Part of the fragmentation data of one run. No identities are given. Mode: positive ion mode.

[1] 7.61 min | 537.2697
205.023 1
221.018 18
284.989 100
473.299 11
537.270 63

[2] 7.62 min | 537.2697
220.979 8
255.185 2
284.966 100
310.135 2
473.318 7
477.128 2
478.394 1
504.127 1
519.470 3
520.290 3

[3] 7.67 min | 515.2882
198.983 15
244.975 18
262.923 100
451.259 10
497.200 9
498.380 1

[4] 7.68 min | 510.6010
133.084 6
134.090 5
136.106 2
149.079 2
150.085 3
162.110 9
163.117 50
164.123 33
190.083 2
191.089 42
191.111 2
192.096 100
192.117 2
193.102 37
209.122 3
210.128 76
211.133 3
255.232 2
492.596 1
510.600 2

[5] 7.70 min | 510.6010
133.078 2
134.018 1
149.041 1
150.052 3
151.060 1
162.124 4
163.097 14
164.102 4
190.127 1
191.089 17
192.068 38
193.049 14
209.160 6
210.115 100
211.086 7
454.142 2
462.769 3
464.569 39
491.602 39
492.555 63
493.304 9

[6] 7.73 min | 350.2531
115.057 1
115.094 15
117.073 4
133.104 6
135.083 3
143.089 15
144.120 2
171.120 100
218.157 8
350.253 10

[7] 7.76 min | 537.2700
205.023 1
221.018 19
284.989 100
321.028 1
377.091 2
473.300 10
537.271 58

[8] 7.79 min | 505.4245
188.050 2
189.057 1
206.097 2
221.106 1
388.434 1
411.276 3
445.360 4
446.251 5
447.342 100
449.190 2
459.386 3
469.270 2
475.981 1
486.567 1
487.444 16
488.330 18

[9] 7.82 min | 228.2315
88.033 100
97.095 4
102.130 75
111.020 6
125.014 2
128.093 6
149.165 8
168.007 6
169.214 10

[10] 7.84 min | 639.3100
147.117 1
337.024 3
338.027 3
339.029 2
393.086 5
394.089 9
395.091 7
470.121 2
471.123 3
525.177 3
526.184 16
527.186 31
581.246 1
582.245 27
583.248 100
639.311 16

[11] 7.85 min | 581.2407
147.117 6
189.164 2
227.047 1
239.047 7
283.109 1
295.110 3
337.024 35
338.027 3
351.172 1
393.087 51
394.090 7
413.055 1
469.118 20
470.121 4
525.181 84
526.184 20
581.243 100

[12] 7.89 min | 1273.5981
186.099 2
218.757 1
303.788 2
337.025 3
359.315 2
362.155 2
393.085 9
459.275 2
469.111 3
486.471 2
525.177 30
529.984 2
581.242 100
637.305 27
884.316 2
929.297 2
1113.280 2

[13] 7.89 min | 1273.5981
469.127 2
525.168 13
581.242 40
637.291 100
638.016 3

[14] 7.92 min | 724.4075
184.223 5
251.991 2
255.018 3
345.676 3
406.677 5
432.240 3
437.423 2
438.405 2
447.282 2
513.291 4
518.695 6
519.295 4
521.585 2
601.636 2
637.564 16
638.335 100
656.397 14
659.419 11
662.683 5
664.377 8
665.678 8
666.524 3
668.292 3
688.527 6
695.697 9
705.449 4
706.654 19
707.594 11

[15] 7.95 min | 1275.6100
469.119 3
470.047 2
525.253 11
526.243 13
527.190 5
581.231 32
582.267 38
583.254 20
637.325 62
638.312 100
639.319 58
640.581 1

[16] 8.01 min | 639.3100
147.117 2
240.051 1
337.023 6
338.027 5
339.028 5
393.086 8
394.089 12
395.091 11
469.111 1
470.121 3
471.122 4
525.178 3
526.183 18
527.186 39
582.245 25
583.248 100
639.311 10

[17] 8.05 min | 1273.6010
173.955 4
189.239 4
225.278 3
246.914 3
279.742 3
288.962 3
328.170 4
393.085 9
448.321 3
461.254 3
469.108 5
470.095 5
525.174 34
558.211 3
581.242 100
637.304 20
698.443 3
1178.680 5

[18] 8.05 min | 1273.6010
469.145 2
525.089 14
581.175 38
637.262 100

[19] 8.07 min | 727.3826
168.144 1
177.840 1
181.025 2
245.094 1
260.038 1
274.131 1
283.110 2
313.119 6
339.177 1
365.248 1
369.182 37
370.185 6
413.011 2
450.327 1
452.700 1
501.136 2
525.159 3
557.205 20
558.214 3
560.490 2
568.208 1
573.962 1
613.268 80
614.273 19
659.282 4
669.330 100
670.335 26
727.388 4

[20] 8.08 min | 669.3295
175.016 1
181.026 20
189.031 3
227.047 3
231.079 1
239.047 1
241.063 2
245.094 9
257.058 2
283.110 13
284.114 2
295.110 1
297.126 2
313.121 32
314.124 4
327.136 2
339.173 3
353.189 3
369.183 100
370.187 17
383.199 4
501.145 4
557.208 51
558.211 13
613.270 84
614.274 25
615.280 2
669.333 38

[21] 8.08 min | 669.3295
557.293 14
558.295 2
612.779 5
613.500 100

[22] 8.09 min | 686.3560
101.059 1
174.031 6
189.031 7
226.063 13
230.094 24
241.062 13
245.094 22
283.109 1
286.157 2
300.134 1
301.156 2
313.118 2
330.146 2
356.198 3
369.182 8
371.199 1
386.208 100
401.089 2
401.208 77
457.153 7
525.159 2
557.209 3
571.407 1
613.268 9
669.330 8

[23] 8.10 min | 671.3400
181.026 19
182.030 5
183.031 2
189.031 3
227.047 2
245.094 6
246.097 4
283.109 8
284.113 8
285.116 3
313.120 19
314.123 19
315.126 9
340.175 2
369.182 47
370.186 72
371.188 44
383.198 2
384.201 2
502.148 3
503.149 3
557.209 8
558.209 40
559.212 44
613.267 6
614.272 55
615.275 100
671.338 57

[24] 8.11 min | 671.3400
369.295 6
370.270 8
371.276 1
557.265 3
558.255 9
559.262 2
613.728 33
614.356 100
615.040 27

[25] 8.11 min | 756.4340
132.152 5
189.214 4
308.782 6
313.119 10
324.962 5
369.182 41
411.401 5
557.206 24
604.607 5
613.267 91
669.330 100

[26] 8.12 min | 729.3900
100.070 5
123.076 5
133.031 5
145.852 5
219.149 6
283.113 6
290.692 6
317.209 5
333.691 5
369.183 31
370.186 33
371.191 9
558.207 22
559.211 8
606.476 5
613.265 33
614.272 90
615.277 46
669.328 17
670.334 100
671.339 67

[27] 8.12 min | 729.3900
669.354 19
670.336 100
671.317 20

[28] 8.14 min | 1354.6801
557.278 5
612.125 2
613.396 4
669.373 100
670.310 7
686.505 41
691.432 6
775.504 3
930.509 4
937.300 3
1221.942 3
1222.583 3
1269.355 5
1295.701 6
1296.657 5

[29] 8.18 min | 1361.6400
691.358 59
692.331 100
693.321 61

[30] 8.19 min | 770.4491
669.358 100
670.398 3
671.440 4

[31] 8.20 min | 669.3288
175.016 1
181.026 17
189.031 3
227.047 3
231.078 1
241.063 1
245.094 7
257.057 1
283.109 12
295.109 1
297.124 2
313.120 29
327.136 2
339.172 3
353.187 2
369.182 100
383.198 3
501.144 4
557.206 54
613.268 100
669.331 47

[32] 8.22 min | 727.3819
91.029 4
106.012 4
106.040 4
111.944 5
113.894 5
368.721 5
369.183 25
405.341 4
407.254 5
488.584 4
557.204 20
613.267 83
669.330 100

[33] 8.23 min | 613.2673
147.117 1
175.016 3
181.026 28
182.030 1
189.031 8
227.047 7
231.078 2
239.047 3
241.063 3
245.094 10
257.058 4
283.110 20
284.113 3
295.110 2
297.125 6
313.120 85
314.124 13
327.136 6
328.139 1
339.172 3
369.183 100
370.186 19
501.144 11
502.148 3
557.207 87
558.210 26
613.270 60

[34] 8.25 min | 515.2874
198.995 18
244.983 24
262.974 100
451.290 17
497.288 13

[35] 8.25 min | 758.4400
669.333 20
670.352 100
671.351 19

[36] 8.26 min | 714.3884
181.026 4
245.093 2
283.109 4
313.120 10
339.172 2
353.188 1
369.182 49
383.197 1
501.144 1
557.206 27
613.268 96
669.331 100
670.344 1

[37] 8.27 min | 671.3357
181.026 25
182.029 5
189.030 3
227.047 3
245.094 8
246.097 5
283.109 11
284.112 9
285.116 3
313.119 24
314.123 25
315.125 9
339.171 2
340.175 2
354.191 3
369.182 64
370.185 94
371.188 41
384.201 3
502.147 3
503.149 3
557.206 13
558.209 49
559.211 46
613.267 10
614.271 83
615.275 100
671.338 57

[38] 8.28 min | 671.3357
369.207 5
370.199 5
371.144 2
557.192 2
558.203 7
559.183 3
613.575 20
614.361 100
615.193 50

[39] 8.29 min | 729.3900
669.396 19
670.346 100
671.337 29

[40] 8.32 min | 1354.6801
669.626 53
691.432 100
712.378 27
718.524 37
767.474 5
775.100 25
787.374 6
789.541 23
858.326 25
859.485 7
1006.647 10
1019.849 6
1034.461 22
1076.557 43
1093.843 10
1137.615 11
1208.511 26
1221.431 22
1269.663 13
1270.633 16
1295.973 14
1296.688 8

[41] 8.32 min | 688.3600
108.143 50
124.993 50
181.783 51
184.075 96
398.081 51
403.998 53
540.830 60
557.171 100
560.358 70
613.260 79

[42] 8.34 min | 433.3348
95.085 1
133.084 3
134.090 4
135.100 1
136.106 4
162.110 19
163.095 4
163.117 66
164.101 4
173.079 2
174.085 2
190.105 4
191.090 2
191.112 9
192.096 4
204.099 6
205.105 100
206.111 96
222.132 1
223.138 67
372.309 6
373.315 23
414.320 2
415.329 4

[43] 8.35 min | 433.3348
163.128 2
204.112 2
205.120 15
206.101 12
223.122 100
372.340 5
373.299 17
400.351 23
401.293 63
414.312 10
415.312 15

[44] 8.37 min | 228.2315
74.024 5
100.134 7
102.133 100
114.092 7
116.144 47
127.124 6
138.094 3
142.168 13
158.139 12
168.117 5
170.011 26
175.204 19
187.020 20
193.227 21
200.241 12
210.211 33

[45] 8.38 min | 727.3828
92.936 5
107.931 5
224.842 6
259.825 5
305.012 7
369.181 41
376.239 5
427.189 17
526.758 6
528.514 6
557.209 20
613.269 72
650.994 6
669.330 100
684.124 6

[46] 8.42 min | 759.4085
189.031 4
241.062 10
245.094 18
297.123 1
301.155 3
315.137 2
345.147 1
371.199 4
401.208 100
402.212 5
645.289 1
701.358 14

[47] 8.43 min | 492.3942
155.082 5
173.163 9
192.126 14
192.945 6
239.202 6
251.247 19
279.255 8
283.346 11
331.371 6
336.763 11
348.318 9
358.235 7
432.360 13
433.279 38
434.103 17
436.074 9
437.168 14
445.689 5
446.731 15
447.439 11
451.397 6
464.701 72
473.526 34
474.451 45
475.377 82
483.464 9
484.103 11
492.399 100

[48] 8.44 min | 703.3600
101.059 2
189.031 20
190.035 6
191.036 1
241.062 27
242.066 14
243.068 3
245.094 45
246.097 24
247.099 5
297.125 2
298.128 1
301.156 3
302.160 2
315.136 1
316.140 1
345.146 2
346.149 1
371.198 1
372.202 2
401.209 70
402.212 100
403.214 35
703.363 2

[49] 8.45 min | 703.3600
189.049 3
241.066 3
242.072 2
245.113 4
246.097 2
371.216 2
372.180 3
401.416 100
402.204 96
403.095 12
645.262 1
646.284 9
647.264 2

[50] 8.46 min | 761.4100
99.868 2
128.865 2
154.862 2
157.056 3
189.031 10
202.213 2
241.062 13
242.066 9
245.094 30
246.097 12
262.051 3
301.155 2
340.045 3
371.193 3
372.203 3
401.208 78
402.212 100
403.215 23
693.308 4
694.311 3
702.364 8
703.367 5

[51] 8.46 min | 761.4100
701.645 15
702.420 100
703.349 20

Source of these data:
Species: Homo sapiens
Acquired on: LTQ Velos ETD
Preparation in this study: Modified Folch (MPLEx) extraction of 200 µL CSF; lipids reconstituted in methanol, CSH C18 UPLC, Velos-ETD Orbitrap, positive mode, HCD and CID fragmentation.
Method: lipidomics LC-MS/MS positive mode
Clinical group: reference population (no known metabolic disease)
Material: cerebrospinal fluid
Project: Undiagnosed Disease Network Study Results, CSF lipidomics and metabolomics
